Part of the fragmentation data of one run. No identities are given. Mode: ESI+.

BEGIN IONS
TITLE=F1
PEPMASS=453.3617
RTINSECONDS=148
453.3617 390
435.3389 208
434.3572 999
433.0109 28
398.3258 28
340.2545 28
322.2693 56
317.0980 28
314.1768 28
310.7510 24
310.0652 24
309.2737 24
302.1577 24
294.6996 24
290.7251 24
289.8488 24
228.1693 28
209.8767 28
209.1728 28
184.0851 85
147.9672 28
136.0638 141
125.0017 85
114.0916 28
98.9887 85
97.0976 28
86.0988 85
46.9606 28
END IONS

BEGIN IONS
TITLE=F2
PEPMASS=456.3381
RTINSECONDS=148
453.3677 105
438.0820 35
435.3419 105
413.0617 35
397.2578 999
381.0843 35
348.2438 35
343.9612 35
335.0278 35
326.6639 35
321.1526 30
319.7312 30
319.1761 30
313.2508 30
312.2864 30
301.1179 35
300.0263 30
298.0675 30
296.2820 30
295.3152 30
228.1566 35
206.0443 35
146.9876 105
136.0671 70
131.0776 70
86.0962 70
85.0302 347
60.0860 35
END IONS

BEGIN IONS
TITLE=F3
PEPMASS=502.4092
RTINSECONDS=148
502.4154 999
397.2690 47
381.2819 47
361.2559 47
313.2756 47
311.2640 47
275.2158 47
265.2223 47
147.1256 47
144.1036 47
135.1179 47
123.0625 24
122.0745 118
121.1075 47
119.0869 47
113.9266 24
109.1050 71
107.0945 24
95.0904 71
93.0784 24
91.0584 24
89.0619 47
85.0315 347
84.0405 24
81.0717 47
69.0738 24
67.0541 47
60.0805 71
END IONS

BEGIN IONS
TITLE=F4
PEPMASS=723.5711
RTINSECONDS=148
721.3669 40
704.8469 40
704.6081 40
703.6199 341
698.1691 40
685.6006 40
678.9124 40
666.1891 40
664.5035 553
664.3694 40
644.9596 40
628.4243 40
586.9643 40
570.4192 40
540.4994 120
508.6561 34
507.8260 34
507.3700 34
487.3342 40
445.1434 40
429.8321 40
362.6516 80
359.1115 40
310.7114 40
191.9158 40
184.0774 999
146.9654 40
86.1001 40
END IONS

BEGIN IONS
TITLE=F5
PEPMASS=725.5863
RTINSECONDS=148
725.5894 999
723.5692 214
723.3613 40
666.5120 309
666.3596 20
665.5110 20
664.4818 101
631.2847 20
614.8396 20
591.7305 20
567.7238 20
557.5964 20
542.5139 132
541.6926 20
540.4700 20
502.5162 20
496.7643 20
489.3280 20
467.0033 20
457.0648 20
411.6519 20
383.8327 20
365.8031 40
351.1715 20
334.1384 20
298.7958 20
184.0832 20
86.1014 20
END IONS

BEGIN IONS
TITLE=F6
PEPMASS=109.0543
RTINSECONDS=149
107.0740 285
106.8981 285
104.9844 285
100.1020 285
98.9355 285
94.8767 285
82.0413 666
81.0463 999
78.9198 285
76.9669 285
69.0737 285
68.0138 333
67.0425 333
66.9091 285
63.9738 285
62.9305 285
58.9486 285
56.0060 285
55.0384 285
52.0533 285
44.0243 285
41.0036 285
END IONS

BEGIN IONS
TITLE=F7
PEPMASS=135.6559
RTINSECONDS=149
119.0392 999
109.0535 30
94.0435 59
92.0278 135
67.0310 44
65.0156 26
END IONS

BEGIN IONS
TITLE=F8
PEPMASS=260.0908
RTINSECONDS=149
260.0883 20
136.0686 345
119.0392 999
109.0521 49
98.9789 24
94.0421 120
92.0278 162
82.0438 20
77.0162 20
67.0322 25
65.0144 50
END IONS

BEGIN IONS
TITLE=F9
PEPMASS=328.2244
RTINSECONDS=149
328.2199 720
310.2232 360
254.1459 999
236.1431 360
209.1238 360
208.1474 540
196.1754 360
184.1440 540
180.0760 720
169.0516 360
163.1167 360
156.0758 180
153.0531 180
152.0758 180
149.1061 540
148.1193 180
145.1192 180
138.0610 540
137.0605 180
136.9256 180
136.0686 180
127.0732 180
126.0960 180
125.0644 180
98.9872 900
98.0624 360
70.0301 540
57.0712 360
END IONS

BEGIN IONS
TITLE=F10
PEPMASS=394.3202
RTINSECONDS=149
377.2827 200
377.1653 200
360.0838 200
303.9237 400
301.9571 200
298.0041 200
297.2283 200
289.8915 171
254.1459 200
236.1452 200
235.0278 200
233.0370 200
193.1187 200
161.9628 200
151.0982 200
147.0795 200
136.0718 200
121.1058 400
120.0841 200
113.0655 200
109.1093 200
98.9844 200
85.0289 599
81.0704 200
71.0736 200
57.0733 200
49.0431 200
44.0504 999
END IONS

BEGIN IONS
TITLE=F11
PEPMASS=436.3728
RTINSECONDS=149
436.3742 999
186.0809 8
185.0816 8
184.0830 161
166.0718 16
125.0016 172
86.1000 166
60.0848 57
56.0523 8
44.0523 8
END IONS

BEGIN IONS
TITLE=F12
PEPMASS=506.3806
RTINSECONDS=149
506.3760 999
488.3301 29
466.9876 29
436.3683 968
390.6910 29
386.0713 29
373.3024 25
370.7787 25
369.7511 25
369.0569 25
368.2150 25
360.2038 25
304.7695 25
303.7106 25
299.8970 25
299.1552 29
269.0511 29
240.1204 58
197.2517 29
184.0791 115
181.0278 29
166.0700 58
136.0603 58
125.0063 87
124.0418 29
117.9851 29
104.1064 115
86.1027 29
END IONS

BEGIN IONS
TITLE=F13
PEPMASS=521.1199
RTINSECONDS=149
506.3760 28
136.0669 999
END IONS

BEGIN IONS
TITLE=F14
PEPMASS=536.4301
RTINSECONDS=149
536.4224 999
503.1207 127
415.0487 270
341.0219 102
326.9760 102
299.0750 76
297.0950 51
281.0656 515
225.0275 25
223.0670 102
221.0899 127
207.0438 76
184.0811 102
181.0221 25
171.9971 25
168.0627 25
164.9779 25
149.0495 25
147.0726 240
136.0636 258
104.1093 76
91.0127 25
86.0974 51
73.0492 51
60.0794 25
59.0263 25
56.0491 25
45.0588 25
END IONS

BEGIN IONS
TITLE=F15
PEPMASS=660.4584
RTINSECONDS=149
601.2994 400
544.8793 200
539.0426 200
536.4387 999
520.3608 200
519.6238 200
519.1433 200
503.1112 400
495.3459 200
467.3764 200
457.3318 200
450.3559 200
427.3266 200
415.0487 400
406.4131 200
401.0845 200
382.2810 400
379.9462 200
366.0957 200
312.0527 200
305.7075 200
292.8494 200
281.0538 599
268.2311 200
266.3241 200
184.0677 200
147.0658 200
136.0669 200
END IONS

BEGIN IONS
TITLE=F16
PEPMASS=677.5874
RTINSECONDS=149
677.5867 222
186.0771 21
185.0873 21
184.0811 999
104.1093 21
86.0974 21
END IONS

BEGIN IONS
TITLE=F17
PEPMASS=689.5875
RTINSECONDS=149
677.6050 154
677.4478 38
671.5895 38
572.1788 77
569.3047 38
548.5004 77
530.3691 38
507.1859 77
487.3058 33
486.5584 33
484.7868 33
483.3027 33
480.5753 33
478.0708 33
475.3889 33
475.1224 33
474.8773 33
472.9132 33
442.1945 38
400.7384 38
400.2827 38
390.1939 38
367.1640 38
201.2070 38
186.0771 38
185.1714 38
184.0753 999
124.9953 38
END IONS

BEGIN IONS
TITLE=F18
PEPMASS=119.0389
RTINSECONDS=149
119.0423 599
97.9970 171
97.1336 171
96.9826 171
92.0291 999
88.8908 171
84.9991 171
83.9412 171
81.9458 171
79.9682 171
73.0924 171
67.0322 400
65.0167 799
64.0615 171
60.0456 599
59.0522 200
58.0693 200
56.8908 171
56.0513 200
55.0593 171
53.0139 171
52.0564 171
48.9457 171
44.0514 171
43.0184 400
42.9051 171
42.0350 200
41.9130 171
END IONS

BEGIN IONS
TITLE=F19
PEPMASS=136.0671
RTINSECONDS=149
136.0669 330
119.0392 999
109.0535 28
94.0435 58
92.0264 139
67.0310 48
65.0144 29
END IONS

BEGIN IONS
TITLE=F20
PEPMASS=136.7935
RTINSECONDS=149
120.0410 999
119.0392 757
110.0553 38
109.0535 33
95.0437 76
94.0421 61
93.0282 145
92.0278 223
82.0438 25
68.0335 54
67.0310 53
66.0189 26
65.0156 37
55.0311 32
END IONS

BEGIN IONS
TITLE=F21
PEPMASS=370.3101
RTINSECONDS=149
311.2365 110
209.1970 110
144.1102 73
137.0704 271
136.0686 73
135.1145 37
123.0577 37
122.9081 37
121.0919 37
120.0426 722
119.0392 73
117.8370 37
110.0509 37
109.1020 37
97.1059 73
95.0479 73
94.0367 73
93.0309 110
92.0291 73
85.0289 999
83.0884 73
78.0420 37
68.0346 73
67.0333 37
65.9983 37
60.0816 147
56.9089 37
55.0290 37
END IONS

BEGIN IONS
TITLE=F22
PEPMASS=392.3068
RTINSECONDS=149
392.3038 108
377.9409 54
370.3053 108
283.2611 54
276.8430 46
275.0500 46
272.2208 54
271.2200 46
271.1089 46
270.9516 46
267.1733 54
265.2770 46
264.2411 46
260.7914 46
260.2515 46
259.1101 46
245.0959 54
178.9613 54
150.0291 162
149.0306 108
142.0375 54
136.0653 162
119.0883 108
85.0302 162
67.9269 54
60.0794 54
58.9702 54
44.0504 999
END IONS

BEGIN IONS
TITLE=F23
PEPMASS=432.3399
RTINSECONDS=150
432.3410 999
374.1664 58
361.7525 58
327.4031 58
304.1271 49
301.7886 49
300.9785 49
300.0893 49
284.9002 58
273.2025 49
272.7776 49
272.0400 49
268.0240 49
266.7141 49
266.3195 49
265.8839 49
263.9533 49
229.1339 58
198.9290 58
184.0791 477
166.0682 58
136.0423 58
133.0851 58
125.0047 173
98.9886 58
86.1013 308
71.0748 58
60.0826 115
END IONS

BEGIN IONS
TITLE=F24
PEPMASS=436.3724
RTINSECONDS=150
436.3742 999
432.3439 23
186.0905 8
184.0791 192
166.0700 16
126.0061 8
125.0032 224
104.1093 8
86.0987 205
71.0760 20
60.0816 62
END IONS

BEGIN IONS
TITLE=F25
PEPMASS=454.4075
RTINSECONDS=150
454.4091 903
436.3712 999
395.3466 51
311.2365 51
283.2043 51
269.1848 34
241.1560 34
237.2328 34
228.2816 34
184.0772 34
144.1068 51
125.0016 68
121.1012 34
95.0862 34
86.1000 34
85.0302 468
60.0816 124
57.0712 34
END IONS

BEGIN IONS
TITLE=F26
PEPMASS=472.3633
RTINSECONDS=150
472.3663 999
454.4122 666
436.3595 98
427.1262 98
413.2955 98
395.3354 98
373.9217 98
353.3314 98
346.7004 98
335.9361 98
313.1609 196
288.9567 84
286.0471 84
269.1894 98
182.0749 98
161.1197 98
159.1209 98
144.1102 196
136.0686 196
135.1178 196
121.0996 98
95.0862 196
91.0583 98
86.0987 196
85.0302 489
81.0704 196
79.0559 293
60.0859 98
END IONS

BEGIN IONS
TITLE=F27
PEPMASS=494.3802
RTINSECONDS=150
494.3830 999
486.5119 139
476.3761 139
475.8885 139
472.3694 279
471.3040 139
436.2832 279
420.3394 139
417.2563 139
413.2441 139
413.0042 139
391.9420 139
340.3734 418
339.3034 279
322.3547 279
318.1572 120
317.0777 120
316.9450 120
315.2285 120
314.0643 120
311.8864 120
244.9442 139
240.1074 139
184.0791 279
166.0464 139
136.0718 279
104.1107 279
60.0816 139
END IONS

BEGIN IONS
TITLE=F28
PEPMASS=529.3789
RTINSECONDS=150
529.3760 27
470.2977 27
408.3079 156
122.0744 999
END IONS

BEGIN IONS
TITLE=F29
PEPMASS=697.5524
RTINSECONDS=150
697.5447 999
638.4689 540
564.5398 94
529.2660 94
514.4915 188
502.3833 94
488.7992 94
480.7325 94
461.6547 94
456.3255 94
440.2668 94
408.3079 282
392.8830 94
371.2199 94
345.1661 94
343.8488 188
333.1317 94
332.8445 94
287.8373 94
278.8177 94
269.1733 188
234.9050 94
209.9090 94
205.2319 94
177.1086 94
122.0728 376
98.8614 94
86.0935 94
END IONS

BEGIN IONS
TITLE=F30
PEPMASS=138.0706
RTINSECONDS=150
138.0743 600
121.0455 999
120.0534 164
111.0542 82
96.0493 164
95.0396 82
94.0271 164
93.0377 82
81.0337 82
78.9235 82
78.0346 70
77.0372 70
76.0719 70
72.0461 70
69.0200 82
68.0370 82
67.0184 82
66.0223 82
64.9216 70
63.9918 70
61.9953 70
59.9912 70
58.0736 70
56.9566 70
56.0513 70
54.9822 82
48.9035 70
48.0230 70
END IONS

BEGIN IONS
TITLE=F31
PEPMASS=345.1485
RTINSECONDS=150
300.2233 67
246.8814 67
238.8395 58
238.3012 58
237.1549 58
230.2798 67
229.1318 58
226.8760 58
226.2266 67
224.2040 67
223.1783 58
219.0656 58
216.2272 58
214.9458 58
212.1957 58
211.7824 58
211.1448 58
210.0822 409
208.1799 58
207.0702 58
201.0377 67
173.9842 67
138.0759 67
136.0620 999
131.9010 67
126.8721 67
98.9831 67
45.0372 67
END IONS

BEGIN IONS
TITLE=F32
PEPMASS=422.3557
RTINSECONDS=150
422.3531 999
391.8169 72
376.2026 72
363.2644 72
353.8864 72
308.7078 62
306.3689 62
306.2312 62
303.0938 62
300.3329 62
277.9056 72
261.2319 72
223.1489 72
210.1209 72
203.1074 72
195.0787 72
184.0792 447
179.1193 72
166.0628 72
136.0637 145
125.0016 362
109.9978 145
98.9915 72
90.9631 72
86.0988 217
71.0713 145
60.0827 217
40.9469 72
END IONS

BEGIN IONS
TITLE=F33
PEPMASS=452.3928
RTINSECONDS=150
422.3531 153
406.0535 51
397.2715 51
393.3122 102
380.2696 51
372.7325 51
354.3836 51
353.3896 51
318.6864 51
318.2450 44
316.9351 44
316.0875 44
315.3558 44
313.3376 44
311.6879 44
281.0256 51
280.2675 51
273.2491 51
186.8966 51
147.0846 51
144.1119 51
137.0704 102
136.0637 999
113.0207 51
87.0848 51
86.0948 51
85.0302 255
59.0522 51
END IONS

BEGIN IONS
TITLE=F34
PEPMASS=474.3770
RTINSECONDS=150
474.3753 999
452.3923 83
416.1118 83
415.2636 83
404.8678 83
316.1150 83
295.3270 71
295.2014 71
293.1886 71
292.3374 71
291.1779 71
288.2477 83
189.0952 166
155.0766 83
144.1086 83
136.0719 249
135.1145 83
123.1216 83
121.1074 83
116.9797 83
105.0751 83
93.0756 83
91.0597 83
86.0988 249
85.0289 249
69.9032 83
67.0552 249
60.0827 166
END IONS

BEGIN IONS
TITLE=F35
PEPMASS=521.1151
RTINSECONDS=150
136.0653 999
END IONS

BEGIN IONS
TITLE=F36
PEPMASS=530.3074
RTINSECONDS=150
471.3010 384
445.3535 40
409.3253 40
389.2840 100
263.7137 40
149.0375 40
136.0669 999
123.0780 80
122.0744 317
103.0423 60
86.0988 80
END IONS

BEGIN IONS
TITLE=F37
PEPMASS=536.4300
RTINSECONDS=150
536.4290 999
530.3692 113
503.1429 189
471.3071 151
415.0546 297
409.2997 76
341.0323 113
326.9761 76
299.0677 151
282.0726 76
281.0633 721
257.9013 76
251.7677 38
240.0987 76
239.1002 38
223.0733 113
221.0963 76
207.0540 38
184.0811 189
147.0693 189
136.0669 38
133.8319 38
124.8712 38
122.0682 38
104.1064 113
81.0742 38
73.8779 38
73.0480 76
END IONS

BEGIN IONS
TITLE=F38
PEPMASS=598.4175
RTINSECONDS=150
598.4151 202
539.0688 135
536.4290 270
515.2028 135
415.0660 135
399.2375 67
385.4696 67
384.9897 67
370.9303 67
362.0975 67
341.0220 135
332.2346 67
330.3188 67
312.8228 67
311.8964 67
281.0681 202
277.3437 67
270.0179 67
266.0558 67
265.8015 67
252.1648 67
249.9625 67
225.8019 67
221.0963 67
193.1559 67
184.0773 999
177.9532 67
136.0637 135
END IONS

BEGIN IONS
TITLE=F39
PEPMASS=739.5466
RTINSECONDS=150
739.5408 999
680.4800 497
598.5251 118
537.5363 118
503.3226 177
494.7988 118
443.7564 118
430.3271 118
399.7094 59
387.4782 59
338.7238 59
318.3929 59
313.1784 59
312.9919 59
312.3011 59
304.6813 59
292.9529 59
281.6880 59
225.1056 59
224.8885 59
216.0289 59
215.0385 59
200.8643 59
195.1533 59
184.0830 118
175.1354 59
162.9570 118
86.0988 118
END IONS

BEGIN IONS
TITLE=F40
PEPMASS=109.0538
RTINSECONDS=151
102.9838 856
101.9269 999
100.1006 856
92.0494 856
86.9078 856
82.0426 856
81.0451 999
78.0644 856
76.0303 856
74.9971 856
72.0604 856
69.9455 856
68.8975 856
67.0966 856
65.0394 856
64.0728 856
56.9651 856
55.0301 999
54.9165 856
54.0359 856
52.9883 856
50.0740 856
49.9319 856
48.0006 856
45.9786 856
43.0304 856
42.0086 856
40.9110 856
END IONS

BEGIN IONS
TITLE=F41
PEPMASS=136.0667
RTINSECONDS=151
136.0669 328
119.0392 999
109.0536 31
94.0421 56
92.0265 142
67.0310 46
65.0156 26
END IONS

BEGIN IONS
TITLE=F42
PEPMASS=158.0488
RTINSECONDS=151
136.0653 366
119.0392 999
109.0521 25
94.0421 60
92.0265 186
67.0299 47
65.0144 26
END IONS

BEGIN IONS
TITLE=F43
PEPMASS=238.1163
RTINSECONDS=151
120.0842 999
103.0551 50
59.0501 25
END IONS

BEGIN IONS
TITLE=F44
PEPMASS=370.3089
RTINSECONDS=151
370.3080 249
311.2390 52
209.2011 39
191.1882 26
162.9498 26
144.1052 52
135.1194 26
120.0872 136
109.1064 39
107.0886 26
95.0849 26
85.0302 999
83.0910 26
60.0827 193
44.0514 26
END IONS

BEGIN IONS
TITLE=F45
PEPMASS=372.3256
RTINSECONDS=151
372.3256 152
313.2505 51
211.2081 25
144.1086 26
85.0315 999
60.0816 100
END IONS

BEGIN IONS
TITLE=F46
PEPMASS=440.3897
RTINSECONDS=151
381.3227 47
372.3283 656
342.3078 47
315.3309 24
313.2406 214
283.1949 24
261.2660 24
255.1664 24
229.2297 71
223.2140 24
211.2101 118
184.0849 24
180.8104 24
167.1403 24
144.1001 71
141.1245 24
136.0686 47
121.1043 47
109.1005 47
101.0618 24
97.1017 47
96.9259 24
95.0903 24
85.0315 999
80.9490 24
71.0867 47
67.0575 24
60.0816 258
END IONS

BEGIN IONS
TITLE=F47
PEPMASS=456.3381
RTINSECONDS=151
440.4085 36
397.2631 999
146.9892 53
86.0975 53
85.0289 36
END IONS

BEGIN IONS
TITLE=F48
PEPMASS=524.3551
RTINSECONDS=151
509.0424 41
508.3926 723
367.2772 21
341.2816 21
324.2069 21
308.0094 21
236.0200 21
235.8732 21
228.0205 21
214.0792 21
196.8019 21
195.0060 21
184.0792 999
181.0259 21
159.1298 21
136.0669 21
135.1635 21
133.8807 21
104.1107 41
102.0646 21
86.1027 41
END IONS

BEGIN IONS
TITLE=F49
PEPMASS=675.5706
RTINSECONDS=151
675.5654 112
184.0792 999
END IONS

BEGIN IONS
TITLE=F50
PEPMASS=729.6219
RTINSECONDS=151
729.6223 228
711.5933 22
675.5764 109
670.4612 22
657.5546 22
649.0593 22
528.4646 22
472.3023 22
460.8821 22
456.3466 22
331.1008 22
316.8751 22
314.1292 22
186.1404 22
184.0773 999
125.0000 43
104.1093 43
86.1001 22
END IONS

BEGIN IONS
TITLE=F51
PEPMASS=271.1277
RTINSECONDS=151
229.9858 29
202.9994 29
201.0318 25
200.7669 25
198.1094 25
197.1808 25
197.0387 25
196.0477 25
195.1475 29
194.7766 25
192.8085 25
192.2099 25
190.9338 58
189.0181 25
188.8790 25
187.9164 25
186.8103 29
186.2383 25
184.9556 25
183.1861 25
168.9896 29
164.1037 29
155.0785 29
136.0670 999
130.0643 29
119.0454 29
110.1144 29
76.1038 29
END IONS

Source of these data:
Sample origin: Homo sapiens
Acquired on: ABI Sciex 6600 TripleTOF
Strain: MCF-7
Genotype: wild type
Material: breast cancer cells
Sample: sample source: MCF-7 cell; chromatography: Reversed phase; ACQUITY UPLC BEH Amide (100 x 2.1mm,1.7um)
Study: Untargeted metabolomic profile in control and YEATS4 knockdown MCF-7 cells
